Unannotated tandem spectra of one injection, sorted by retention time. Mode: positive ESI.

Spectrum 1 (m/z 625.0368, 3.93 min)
623.0317,176
622.0287,1000
558.0159,38
541.0093,17
540.0049,112
477.9886,43
475.9944,22
455.9842,19
415.9740,17
413.9753,17
393.9700,22
351.9577,11
331.9528,13

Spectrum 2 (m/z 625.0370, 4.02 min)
623.0323,180
622.0291,1000
558.0164,48
541.0119,18
540.0048,128
477.9891,52
475.9935,29
455.9866,28
415.9729,16
413.9758,18
393.9699,27
351.9597,14
331.9532,15

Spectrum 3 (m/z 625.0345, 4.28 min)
623.0318,183
622.0291,1000
558.0162,39
541.0059,15
540.0055,125
477.9882,49
475.9930,26
455.9875,22
415.9713,19
413.9754,18
393.9710,28
351.9585,11
331.9526,14

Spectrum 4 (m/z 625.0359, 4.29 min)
623.0310,172
622.0284,1000
558.0159,40
541.0071,15
540.0056,119
477.9886,41
475.9932,29
455.9876,21
415.9719,15
413.9762,18
393.9714,24
331.9530,12

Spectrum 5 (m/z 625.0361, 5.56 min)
623.0316,185
622.0287,1000
558.0160,43
541.0090,14
540.0059,112
477.9897,41
475.9938,22
455.9865,21
415.9703,18
413.9753,20
393.9708,27
351.9585,11
331.9527,11

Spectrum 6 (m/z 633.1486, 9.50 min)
633.1520,1000
357.0695,40

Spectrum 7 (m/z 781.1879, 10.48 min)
781.1903,506
779.5450,25
778.5336,47
724.4830,18
723.4800,30
722.4840,47
721.4772,151
719.4651,27
599.4885,22
598.4781,46
597.4899,167
595.4722,34
576.5071,31
575.5046,91
574.5005,17
465.2345,18
263.2358,17
216.9217,33
185.0765,53
184.0731,1000
148.9954,16
146.9818,218
86.0974,39

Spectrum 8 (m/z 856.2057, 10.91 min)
856.2062,1000
283.0222,76
226.9500,119
216.9206,109

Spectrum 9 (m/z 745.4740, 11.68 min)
745.4761,1000
743.4561,75
621.4861,50
620.4716,45
619.4745,60
599.4954,36
597.4813,41
489.2385,95
467.2645,99
465.2353,55
325.2154,48
301.2094,103
226.9569,51
216.9198,83
170.9793,96
148.9993,117

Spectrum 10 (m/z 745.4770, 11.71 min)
745.4753,1000
743.4623,68
742.9933,34
742.4995,33
623.4982,31
620.4736,39
619.4678,40
490.2370,44
489.2352,78
468.2629,27
467.2517,70
465.2447,71
443.2534,35
325.2228,27
301.2086,95
226.9495,31
170.9769,35
148.9983,107

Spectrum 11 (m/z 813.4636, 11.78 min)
748.4941,98
747.4844,251
746.4791,465
745.4768,1000
743.4586,59
489.2361,93
301.2075,50
226.9530,48

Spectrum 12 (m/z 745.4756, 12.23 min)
745.4766,1000
743.4546,42
742.4781,19
621.4782,18
491.2443,26
489.2438,87
468.2517,18
467.2530,111
465.2361,44
444.2575,33
443.2503,49
325.2087,68
302.2169,22
301.2095,91
295.8943,20
170.9764,43
148.9971,33

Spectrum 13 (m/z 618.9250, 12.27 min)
616.5823,194
615.5848,529
558.0153,494
541.0138,169
540.0047,1000
477.9871,637
475.9897,198
455.9907,183
415.9736,133
413.9816,126
393.9702,159
353.9649,114
331.9536,105
158.9642,156

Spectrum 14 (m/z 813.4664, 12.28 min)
748.4931,97
747.4858,230
746.4813,617
745.4787,1000
541.9318,36
489.2356,72
325.2147,48
226.9482,67
170.9804,47

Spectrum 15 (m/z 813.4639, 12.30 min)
813.4734,45
748.4958,143
747.4912,219
746.5703,37
746.4762,582
745.4755,1000
489.2430,56
467.2597,69
465.2340,42
325.2075,41
301.2166,53
220.9515,39
216.9227,40

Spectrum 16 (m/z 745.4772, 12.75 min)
745.4761,1000
743.4618,46
623.4905,23
621.4941,38
599.4988,32
490.2404,47
489.2368,122
469.2658,20
468.2578,27
467.2525,71
466.2430,19
465.2318,47
443.2511,51
326.2139,22
325.2127,54
301.2142,98
295.8922,20
237.9848,18
220.9546,24
170.9797,28
148.9962,89

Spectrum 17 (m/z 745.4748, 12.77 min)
745.4750,1000
743.4519,33
623.4965,28
622.4832,22
621.4880,61
599.5038,53
490.2373,27
489.2292,88
468.2560,29
467.2539,87
466.2417,16
465.2368,39
443.2518,25
325.2117,41
301.2123,82
226.9482,17
170.9804,68
148.9977,78

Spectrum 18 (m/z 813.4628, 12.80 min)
748.4902,90
747.4888,248
746.4781,595
745.4760,1000
743.4686,44
504.9278,41
489.2235,59
467.2477,64
465.2368,57
325.2090,40
317.8752,39
301.2132,41

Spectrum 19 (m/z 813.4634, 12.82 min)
748.5031,71
747.4861,208
746.4799,533
745.4758,1000
743.4612,32
489.2380,50
468.2686,38
467.2533,53
325.2198,42
226.9535,64

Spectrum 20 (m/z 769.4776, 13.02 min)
769.4737,1000
767.4688,65
490.2433,70
489.2373,328
467.2567,224
325.2098,127
226.9496,177
216.9266,54
170.9812,52
158.9641,61

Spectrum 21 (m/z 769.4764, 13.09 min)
769.4742,1000
767.4653,67
645.5449,27
575.5074,29
491.2363,30
490.2419,53
489.2340,160
468.2516,53
467.2516,106
326.2087,28
325.2124,140
226.9539,80
216.9208,29
200.9524,27
196.0061,27
195.0025,115
170.9797,44

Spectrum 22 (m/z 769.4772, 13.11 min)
769.4767,1000
767.4698,83
597.4727,52
595.4682,27
575.4997,88
490.2423,51
489.2334,124
467.2523,110
326.2138,35
325.2113,162
313.2782,33
198.9732,27
195.0014,372
184.0714,36
170.9791,39
158.9613,29

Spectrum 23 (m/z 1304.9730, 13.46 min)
1304.9801,144
711.9576,68
703.9621,459
702.9669,161
701.9613,1000
622.0294,71

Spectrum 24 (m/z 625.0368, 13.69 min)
623.0320,179
622.0291,1000
558.0167,41
541.0088,15
540.0058,113
477.9899,42
475.9937,25
455.9872,22
415.9721,14
413.9772,14
393.9702,21
351.9597,10

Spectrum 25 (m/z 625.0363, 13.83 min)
623.0318,178
622.0290,1000
558.0161,41
541.0089,15
540.0054,105
477.9886,41
475.9921,25
455.9880,23
415.9712,16
413.9760,14
393.9708,28
331.9546,12

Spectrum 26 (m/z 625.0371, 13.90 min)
623.0315,166
622.0288,1000
558.0162,40
541.0073,14
540.0051,112
477.9889,47
475.9941,23
455.9860,19
415.9722,17
413.9767,17
393.9698,22
331.9531,12

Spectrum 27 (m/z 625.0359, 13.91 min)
623.0317,177
622.0289,1000
558.0165,43
541.0091,18
540.0056,122
477.9902,48
475.9937,29
455.9862,24
415.9717,18
413.9756,19
393.9696,27
351.9597,12
331.9534,15

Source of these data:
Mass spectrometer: maXis
This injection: method: C18 reverse phase, positive ESI, maXis Impact; run type: blank
Study: Sytem wide MS class 2018 Food group 2 tomato
